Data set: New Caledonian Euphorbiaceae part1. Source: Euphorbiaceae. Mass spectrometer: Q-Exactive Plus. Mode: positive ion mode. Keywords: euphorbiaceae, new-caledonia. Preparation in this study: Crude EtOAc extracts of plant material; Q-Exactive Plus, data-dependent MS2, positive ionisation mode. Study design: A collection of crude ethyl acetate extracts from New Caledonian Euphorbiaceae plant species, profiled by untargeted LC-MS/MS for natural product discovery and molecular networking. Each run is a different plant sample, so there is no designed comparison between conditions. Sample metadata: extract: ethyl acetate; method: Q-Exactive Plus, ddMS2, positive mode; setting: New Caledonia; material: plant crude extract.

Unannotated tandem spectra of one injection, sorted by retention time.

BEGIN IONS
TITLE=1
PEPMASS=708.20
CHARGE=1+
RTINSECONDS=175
429.1141 2
411.1042 1
320.0818 21
319.0786 100
289.0679 4
249.0755 4
197.0418 5
179.0314 5
169.0468 2
145.0259 4
135.0412 2
127.0393 2
123.0442 12
109.0286 3
106.0369 2
105.0337 18
97.0288 2
81.0340 2
END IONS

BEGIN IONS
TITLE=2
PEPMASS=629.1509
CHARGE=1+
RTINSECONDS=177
319.0699 2
318.0689 26
317.0655 100
169.0493 2
167.0339 3
152.0424 6
151.0389 57
141.0542 3
125.0596 2
109.0286 2
85.0285 1
81.0339 2
END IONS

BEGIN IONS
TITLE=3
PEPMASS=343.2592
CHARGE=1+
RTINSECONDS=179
314.8454 1
245.1855 10
228.1589 21
227.1746 6
211.1802 2
159.1169 1
132.1017 7
123.0444 1
115.0944 1
114.0914 100
113.1077 2
111.1037 1
98.0966 7
71.0859 1
69.0701 2
55.0184 1
END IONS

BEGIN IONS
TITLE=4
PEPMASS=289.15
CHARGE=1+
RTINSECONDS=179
289.1523 20
196.0949 21
195.0914 100
94.0654 10
92.0497 2
END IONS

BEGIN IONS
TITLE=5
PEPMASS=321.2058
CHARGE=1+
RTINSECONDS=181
303.1956 9
285.1856 29
258.1931 6
257.1893 100
240.1846 5
239.1789 48
215.1783 6
213.1633 26
211.1476 8
201.1267 6
197.1324 6
187.1480 4
185.1315 5
183.1164 16
173.1339 5
171.1164 7
169.1013 5
159.1171 4
157.1011 17
147.1161 9
145.1006 16
143.0858 5
137.0961 7
135.1169 5
133.1009 18
131.0853 8
125.0960 17
121.1012 7
119.0855 17
109.1013 10
107.0857 16
105.0698 6
95.0860 18
93.0699 6
81.0701 9
72.0802 5
END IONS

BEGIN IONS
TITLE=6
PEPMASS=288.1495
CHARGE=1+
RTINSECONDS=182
288.1490 63
241.1946 2
196.0949 6
195.0914 100
159.1162 1
147.1166 1
131.0846 1
107.0852 1
95.0856 2
94.0653 10
81.0701 1
64.0969 9
END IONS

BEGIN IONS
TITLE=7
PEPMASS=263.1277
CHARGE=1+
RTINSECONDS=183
245.0807 1
203.1065 19
191.0339 2
188.0832 2
177.0907 13
176.0787 3
175.0751 100
172.0834 2
171.0800 51
144.0888 2
143.0853 32
135.0809 1
133.0650 1
128.0618 5
121.1007 2
115.0538 1
81.0702 2
69.0703 1
END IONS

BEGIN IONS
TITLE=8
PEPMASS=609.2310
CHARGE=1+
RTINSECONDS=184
467.7635 1
415.1682 1
414.1642 23
413.1581 1
399.1402 5
385.1616 1
383.1471 5
233.0787 6
218.0869 2
217.0834 37
204.0741 6
203.0677 35
190.0555 5
189.0520 100
156.0207 1
64.8947 5
64.8910 3
END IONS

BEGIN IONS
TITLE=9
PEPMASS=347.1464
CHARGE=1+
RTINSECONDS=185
347.1458 100
214.1801 2
174.2190 2
138.0704 2
114.0913 11
99.0046 2
77.9099 2
END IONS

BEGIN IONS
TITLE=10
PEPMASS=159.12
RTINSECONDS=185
159.1166 52
153.9557 19
146.9611 32
144.0933 6
135.9689 4
135.9452 48
131.9743 2
131.0853 6
129.9520 2
128.9507 100
125.9610 10
125.0025 9
119.0856 2
117.9596 20
117.9348 6
117.0700 5
114.9716 13
113.9638 7
108.9582 2
107.9506 15
106.9921 7
105.9350 5
105.0701 2
97.0079 4
94.9435 3
90.9480 19
89.9402 7
88.9688 13
78.9976 2
76.9334 6
73.9454 7
72.9376 13
71.9298 2
70.9584 5
63.9147 3
55.9351 82
END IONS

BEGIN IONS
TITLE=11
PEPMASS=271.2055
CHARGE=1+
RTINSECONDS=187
271.2053 100
253.1949 69
243.2104 15
225.1630 17
215.1427 11
213.1636 20
211.1480 12
197.1315 21
189.1275 10
185.1319 6
183.1163 6
173.1319 15
171.1161 20
170.1170 15
161.1325 19
159.1165 16
157.1008 18
149.1323 6
147.1166 24
145.1008 20
143.0851 11
135.1165 17
133.1010 16
131.0853 16
121.1010 16
119.0852 17
117.0697 10
109.1017 20
107.0859 23
105.0701 18
95.0857 42
93.0702 14
91.0544 6
81.0703 51
79.0546 10
67.0546 5
END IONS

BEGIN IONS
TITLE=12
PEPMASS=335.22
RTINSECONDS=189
335.2188 100
271.2062 6
232.2492 4
189.1275 5
131.9445 4
131.0853 6
114.0915 5
END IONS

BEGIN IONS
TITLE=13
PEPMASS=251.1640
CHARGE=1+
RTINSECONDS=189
251.1619 23
234.2219 12
233.1535 17
215.1419 4
205.1582 26
191.1422 12
188.1514 4
187.1479 32
178.1303 4
177.1270 100
175.1125 5
174.1362 5
173.1323 51
171.1170 4
163.1478 4
161.1322 12
159.1164 16
157.1005 4
149.0954 4
147.1168 4
145.1008 13
133.1013 14
131.0856 12
123.0801 4
121.1011 6
119.0857 12
117.0701 3
111.0806 29
109.1010 3
107.0855 14
105.0700 18
97.0651 11
95.0856 13
93.0702 5
81.0702 4
69.0701 3
END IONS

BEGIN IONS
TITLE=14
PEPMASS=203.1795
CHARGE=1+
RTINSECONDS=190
203.1792 100
175.1481 20
161.1324 41
161.0962 3
160.1213 4
159.1161 5
157.1002 5
147.1165 71
146.1043 4
145.1008 10
143.0855 5
133.1011 63
131.0852 6
123.1165 6
121.1014 30
120.0892 4
119.0855 58
109.1013 48
107.0857 31
105.0700 45
96.0893 4
95.0858 77
93.0701 17
91.0545 5
84.9601 21
83.0860 7
81.0701 26
69.0704 11
56.9650 3
55.0547 5
50.0491 2
END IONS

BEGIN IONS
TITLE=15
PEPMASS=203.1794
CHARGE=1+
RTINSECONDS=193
203.1793 100
185.1313 5
175.1481 19
175.0752 3
162.9747 3
161.1319 30
161.0966 3
160.1226 4
159.1171 9
157.1015 3
148.1205 2
147.1165 56
146.1039 2
145.1008 10
143.0856 2
135.1169 4
133.1010 52
123.1170 10
121.1013 19
119.0855 57
114.8600 2
109.1012 43
107.0854 23
105.0701 33
95.0857 55
93.0701 15
92.9868 2
84.9601 18
83.0860 5
81.0703 19
69.0704 9
67.0548 4
55.0548 4
END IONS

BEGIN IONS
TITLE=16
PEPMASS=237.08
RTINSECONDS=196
231.9338 1
223.0548 8
222.0520 100
221.0443 1
219.9333 1
213.9223 16
205.0451 8
204.0415 100
203.9382 5
201.9224 7
201.1631 1
185.9271 3
183.9118 12
176.0464 8
169.9324 7
159.1168 2
145.1013 2
121.1011 2
119.0855 2
107.0858 1
95.0858 4
81.0703 2
64.8973 4
55.9350 13
END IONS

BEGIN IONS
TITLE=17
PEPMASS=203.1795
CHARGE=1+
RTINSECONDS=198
203.1793 100
175.1479 11
162.1365 3
161.1323 35
160.1243 6
148.1202 6
147.1167 97
145.1014 6
135.1167 7
134.1045 4
133.1011 56
131.0853 3
123.1169 13
121.1012 23
120.0889 4
119.0856 53
117.0697 2
110.1047 3
109.1013 47
107.0857 25
106.0732 3
105.0701 63
97.1012 2
96.0887 1
95.0858 48
93.0701 10
91.0542 7
84.9601 7
83.0860 7
81.0703 25
79.0546 2
69.0704 16
67.0547 7
65.0003 5
57.0704 5
55.0548 8
END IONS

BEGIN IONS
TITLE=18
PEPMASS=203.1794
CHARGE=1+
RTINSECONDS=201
203.1791 100
185.1320 3
180.9837 2
175.1479 6
175.0750 2
174.1375 2
162.9728 3
161.1321 24
160.1201 2
159.1163 6
157.1008 3
148.1200 7
147.1166 85
146.1049 2
145.1007 8
143.0852 2
133.1010 29
131.0850 2
123.1169 16
121.1011 21
119.0854 40
109.1013 31
107.0857 25
105.0700 33
95.0858 43
93.0702 12
91.0544 6
84.9600 12
81.0702 22
79.0547 3
69.0705 12
67.0547 4
63.9623 23
63.9588 3
56.9651 2
55.0548 6
END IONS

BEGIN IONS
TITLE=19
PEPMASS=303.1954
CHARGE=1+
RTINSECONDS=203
303.1952 17
285.1841 10
258.1938 9
257.1895 100
239.1789 43
229.1585 8
226.8939 9
215.1798 15
213.1640 15
211.1481 12
208.8831 11
201.1273 10
183.1167 10
177.0542 8
175.1117 16
163.1124 9
161.1324 10
159.1167 11
157.1007 15
149.0963 16
147.1164 24
145.1011 11
135.1165 10
133.1010 12
131.0856 17
121.1012 28
121.0649 8
119.0855 8
109.1010 17
107.0854 23
105.0699 17
99.0806 18
95.0858 28
93.0703 14
81.0704 24
65.0780 12
END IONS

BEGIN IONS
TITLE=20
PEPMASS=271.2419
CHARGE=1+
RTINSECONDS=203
271.2415 100
253.1948 14
229.1951 7
215.1793 39
211.1467 4
201.1639 36
197.1328 6
189.1653 9
187.1479 43
175.1477 21
173.1324 41
169.1012 6
163.1481 13
161.1325 34
159.1168 40
149.1322 34
147.1164 52
145.1012 27
137.1322 7
135.1162 32
133.1010 24
131.0856 16
123.1167 40
121.1012 25
119.0859 26
109.1011 40
107.0857 34
105.0700 29
97.1012 4
95.0858 46
93.0700 13
91.0552 5
83.0859 14
81.0703 30
69.0704 24
67.0547 5
END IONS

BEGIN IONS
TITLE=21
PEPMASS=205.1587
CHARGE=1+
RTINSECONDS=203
205.1583 69
188.1515 4
187.1479 77
187.1124 3
182.9144 4
177.1636 12
175.1480 4
172.1245 4
163.1111 4
161.1320 21
159.1165 61
158.1084 9
149.0961 8
147.1163 21
146.1042 4
145.1010 100
135.1165 14
133.1011 17
131.0853 33
121.1013 24
119.0856 33
117.0701 11
113.9641 8
111.0806 14
109.1015 9
107.0858 27
105.0701 37
97.0652 7
95.0859 32
93.0702 36
91.0545 29
81.0704 29
79.0547 4
71.0497 11
69.0704 8
67.0548 10
END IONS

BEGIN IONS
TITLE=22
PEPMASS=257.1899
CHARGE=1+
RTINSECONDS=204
257.1891 100
239.1788 44
215.1793 19
213.1630 24
211.1479 9
201.1269 23
200.1512 8
199.1479 11
197.1321 17
187.1473 7
183.1161 21
175.1482 16
175.1117 20
173.1319 7
171.1159 8
161.1320 29
161.0956 7
159.1166 26
157.1011 30
147.1167 35
145.1010 23
143.0852 21
135.1168 7
133.1008 26
131.0853 27
121.1013 29
119.0855 21
109.1011 22
107.0857 22
105.0698 30
95.0856 51
93.0701 25
83.0860 9
81.0704 54
67.0545 10
55.0547 7
END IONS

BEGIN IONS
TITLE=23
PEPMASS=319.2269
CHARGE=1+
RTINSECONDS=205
319.2253 6
309.3770 6
301.2141 10
283.2062 10
273.2210 70
255.2101 100
227.1794 7
213.1632 6
207.0898 6
199.1464 9
191.0867 7
185.1321 7
173.1324 10
161.1326 12
159.1169 26
149.1323 8
147.1168 39
145.1008 12
135.1167 24
133.1012 22
121.1011 24
119.0852 8
109.1014 29
107.0856 23
105.0701 8
95.0859 34
93.0704 8
91.0544 7
81.0703 9
END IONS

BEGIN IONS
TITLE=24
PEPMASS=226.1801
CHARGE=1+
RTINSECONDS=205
226.1806 28
198.1855 10
182.0892 8
181.1589 15
181.0858 34
180.1745 100
173.1325 15
163.1478 54
138.1275 13
135.1168 8
131.0856 12
125.0960 9
124.1119 19
121.1012 36
114.0913 10
111.0804 15
110.0965 11
109.1015 9
107.0857 44
100.0759 17
97.1014 50
97.0651 16
96.0812 8
95.0858 65
93.0702 27
86.0606 12
85.0652 9
83.0859 79
81.0704 70
79.0547 13
72.0813 7
71.0861 14
69.0704 33
67.0549 19
57.0706 23
55.0549 25
END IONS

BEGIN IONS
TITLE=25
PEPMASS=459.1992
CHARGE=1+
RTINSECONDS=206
459.1932 4
338.2945 3
292.0721 4
235.0898 4
234.0861 100
233.0789 4
219.0626 18
173.1318 4
159.9688 14
141.9583 20
135.1169 3
119.0852 4
114.0913 5
113.9637 14
107.0853 3
95.0857 4
69.0332 2
67.0693 3
51.9192 3
END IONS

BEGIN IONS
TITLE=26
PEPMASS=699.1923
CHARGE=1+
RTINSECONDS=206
365.1263 1
318.0688 14
317.0652 62
222.0836 16
221.0806 100
206.0569 5
193.0857 10
191.0685 2
191.0331 3
190.0618 11
167.0340 1
109.0288 1
81.0338 3
END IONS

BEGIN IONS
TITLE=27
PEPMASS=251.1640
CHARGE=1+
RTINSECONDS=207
251.1629 32
233.1534 45
233.0811 56
215.1427 11
209.0797 10
205.1595 48
204.9292 8
191.1429 39
191.0697 20
187.1480 100
177.1639 32
177.0906 9
175.1479 20
173.1323 88
163.1481 67
161.1323 30
159.1161 12
149.1320 10
147.1164 11
145.1008 32
139.0751 9
138.0627 9
135.1167 22
133.1009 29
131.0857 7
121.1013 25
121.0647 13
119.0856 29
109.1013 24
109.0648 8
107.0857 34
105.0701 24
95.0858 23
95.0490 8
93.0702 9
81.0702 22
END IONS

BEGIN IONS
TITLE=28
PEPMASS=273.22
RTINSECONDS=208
273.2213 18
255.2102 24
227.1795 8
215.1793 22
213.1633 9
199.1481 14
189.1120 11
185.1323 9
173.1323 16
171.1166 9
161.1326 9
159.1169 16
157.1010 11
153.0909 9
147.1166 19
145.1010 15
143.0849 8
135.0802 12
133.1009 10
131.0859 13
125.0961 96
119.0857 12
109.1013 20
107.0857 42
105.0701 19
97.1014 100
95.0858 19
93.0702 22
85.0652 8
83.0860 28
81.0702 24
79.0547 11
69.0704 11
67.0547 21
57.0342 15
55.0548 23
END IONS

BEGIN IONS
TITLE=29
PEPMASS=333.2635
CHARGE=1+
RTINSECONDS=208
315.0179 27
297.0523 6
287.0231 18
279.0418 13
253.0274 6
251.0474 7
243.0637 6
233.0808 3
225.0308 17
221.0808 16
220.0720 5
219.0652 3
206.0580 4
205.0493 27
203.0691 3
201.1268 4
191.0701 100
109.1015 4
95.0857 6
81.0702 4
69.0703 3
67.0547 3
66.9891 3
END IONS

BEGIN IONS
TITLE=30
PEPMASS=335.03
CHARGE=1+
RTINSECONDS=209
335.0255 100
317.0146 17
289.0201 13
281.0385 5
279.0405 3
275.0555 2
271.2060 5
255.0235 1
253.1931 2
253.0459 3
251.0479 5
244.0713 1
243.0639 6
227.0285 9
225.0307 7
224.0597 2
222.0831 3
221.0803 13
220.0728 8
219.0655 3
215.0709 2
206.0541 6
205.0491 18
204.0111 1
192.0732 9
191.0700 70
188.0827 2
139.8207 1
123.1171 1
119.0857 1
105.0695 1
105.0335 2
95.0859 2
81.0702 2
63.8884 13
63.8846 8
END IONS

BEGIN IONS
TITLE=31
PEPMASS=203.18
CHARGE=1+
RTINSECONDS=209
203.1793 100
185.1328 2
175.1476 9
161.1325 27
161.0955 2
160.1206 7
159.1166 5
148.1200 2
147.1166 78
147.0798 2
146.1045 7
145.1009 6
135.1167 3
134.1041 2
133.1011 35
131.0856 2
123.1170 10
121.1012 16
119.0856 43
110.1044 2
109.1014 45
107.0857 27
106.0730 2
105.0701 39
96.0893 3
95.0858 49
93.0704 9
91.0547 5
84.9602 10
83.0859 4
81.0703 25
79.0548 2
69.0704 13
67.0546 7
57.0704 2
55.0549 2
END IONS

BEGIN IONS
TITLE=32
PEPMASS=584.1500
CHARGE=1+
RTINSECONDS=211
319.0702 2
318.0684 28
317.0650 100
167.0334 4
123.0438 2
109.0287 3
106.0371 5
105.0336 43
99.0441 1
97.0287 2
95.0493 1
85.0287 2
81.0339 4
69.0341 1
64.8978 2
END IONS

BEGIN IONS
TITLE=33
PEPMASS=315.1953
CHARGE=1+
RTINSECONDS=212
315.1963 7
297.1845 9
283.0968 4
269.1531 15
241.1220 6
227.1069 7
219.8697 5
215.1067 8
213.1268 5
213.0905 24
203.1056 7
201.0899 6
189.0904 30
164.0782 4
163.0750 100
161.0960 4
159.1165 5
151.0680 4
147.1165 8
147.0810 5
145.1022 3
135.1166 5
135.0801 19
133.1011 6
121.1009 8
111.0799 4
109.1012 18
107.0857 4
105.0696 4
95.0857 32
81.0703 5
69.0703 4
67.0548 4
64.0629 3
END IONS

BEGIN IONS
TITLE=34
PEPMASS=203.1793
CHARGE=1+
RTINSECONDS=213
203.1792 100
201.1631 1
185.1318 3
180.9843 1
175.1480 11
175.0753 1
162.1356 1
161.1323 22
160.1229 3
159.1165 3
148.1195 4
147.1166 68
146.1044 1
145.1010 3
135.1168 6
133.1011 26
131.0851 1
123.1168 8
121.1012 15
119.0855 28
110.1046 2
109.1013 39
107.0857 30
105.0700 28
97.1012 1
96.0891 3
95.0858 58
93.0702 13
91.0545 5
84.9601 5
83.0859 3
81.0702 31
69.0704 8
67.0547 5
57.0704 1
55.0548 4
END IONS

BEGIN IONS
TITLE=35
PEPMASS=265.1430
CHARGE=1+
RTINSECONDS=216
265.1429 17
247.1330 11
229.1221 7
219.1374 29
209.0977 2
205.1214 12
201.1272 22
189.0908 3
187.1115 7
179.1430 8
177.1274 8
175.1478 2
175.1115 2
173.1320 37
163.0753 3
159.1167 12
149.0955 3
145.1008 2
136.1205 3
135.1165 100
135.0802 6
133.1010 11
131.0857 6
125.0597 2
123.1170 3
121.1011 3
121.0648 2
119.0856 9
111.0444 3
109.1018 3
107.0855 11
105.0700 4
97.0651 7
95.0858 8
81.0702 6
69.0704 3
END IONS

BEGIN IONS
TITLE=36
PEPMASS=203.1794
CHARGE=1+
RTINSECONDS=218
203.1792 100
185.1326 5
180.9841 2
175.1476 12
175.1112 2
161.1319 28
160.1205 3
159.1164 7
157.1008 2
157.0116 2
148.1202 6
147.1166 85
146.1042 3
145.1011 6
143.0851 3
135.1164 5
133.1010 46
131.0856 2
123.1169 10
121.1012 18
119.0855 38
119.0601 6
109.1013 35
109.0647 2
107.0856 26
105.0701 34
95.0857 41
93.0704 11
91.0543 7
84.9602 12
81.0702 23
79.0544 2
69.0702 7
67.0545 6
57.0704 2
55.0549 2
END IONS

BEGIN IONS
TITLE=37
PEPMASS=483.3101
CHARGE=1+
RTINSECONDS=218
483.3087 19
465.3012 19
447.2856 18
401.2831 50
295.1684 37
225.1631 23
223.1481 21
209.1329 24
201.1285 19
199.1478 22
197.1326 40
187.1477 24
185.1327 56
183.1163 24
173.1324 63
171.1169 49
161.1324 53
161.0959 21
159.1167 69
157.1015 39
149.1325 41
147.1165 45
145.1009 48
137.0958 42
135.1167 42
133.1010 57
131.0851 21
123.0808 23
121.1013 49
119.0855 100
109.1014 54
107.0857 67
95.0858 58
93.0703 54
81.0704 60
69.0703 19
END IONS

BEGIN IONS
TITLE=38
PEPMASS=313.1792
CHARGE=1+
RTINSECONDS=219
313.1776 47
295.1685 29
267.1738 11
253.1593 18
253.1212 23
239.1055 12
229.1214 11
225.1267 13
215.1060 34
214.0980 38
213.0900 27
211.1114 16
201.0905 25
199.1109 26
197.0958 29
189.0907 61
187.1115 14
187.0746 22
185.0955 100
175.0750 15
173.0958 12
171.0803 17
163.0748 81
161.0957 13
159.0800 11
147.0799 31
137.0593 26
111.0801 20
109.1012 29
107.0855 17
95.0857 23
83.0858 52
81.0702 16
69.0702 27
67.0547 12
55.0548 15
END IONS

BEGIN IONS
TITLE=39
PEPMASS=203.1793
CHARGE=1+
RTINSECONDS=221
203.1793 100
199.1801 2
185.1320 6
175.1479 9
175.1112 2
161.1323 25
161.0965 3
160.1236 3
159.1167 2
157.1009 6
148.1200 3
147.1167 81
145.1011 6
135.1163 3
133.1011 38
131.0856 3
123.1169 4
121.1012 18
119.0857 35
109.1015 34
107.0858 25
105.0701 31
95.0859 44
93.0701 10
91.0545 6
84.9602 12
83.0859 3
81.0703 20
79.0547 2
71.0859 2
69.0703 9
67.0546 4
63.9414 3
63.9378 21
57.0705 2
55.0547 3
END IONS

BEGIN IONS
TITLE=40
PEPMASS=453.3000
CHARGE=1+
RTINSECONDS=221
453.2969 33
407.2914 43
389.2819 59
217.1576 37
215.1422 33
213.1641 46
203.1788 36
203.1428 40
201.1635 60
199.1482 65
191.1437 33
189.1633 35
189.1273 45
187.1478 66
185.1326 49
177.1639 35
175.1478 67
173.1327 80
171.1165 44
163.1475 34
161.1325 54
159.1168 80
149.1322 46
147.1168 80
145.1012 64
135.1166 61
133.1012 86
123.1170 35
121.1013 91
119.0856 92
109.1013 100
107.0859 94
105.0699 35
95.0858 79
85.0653 45
81.0703 43
END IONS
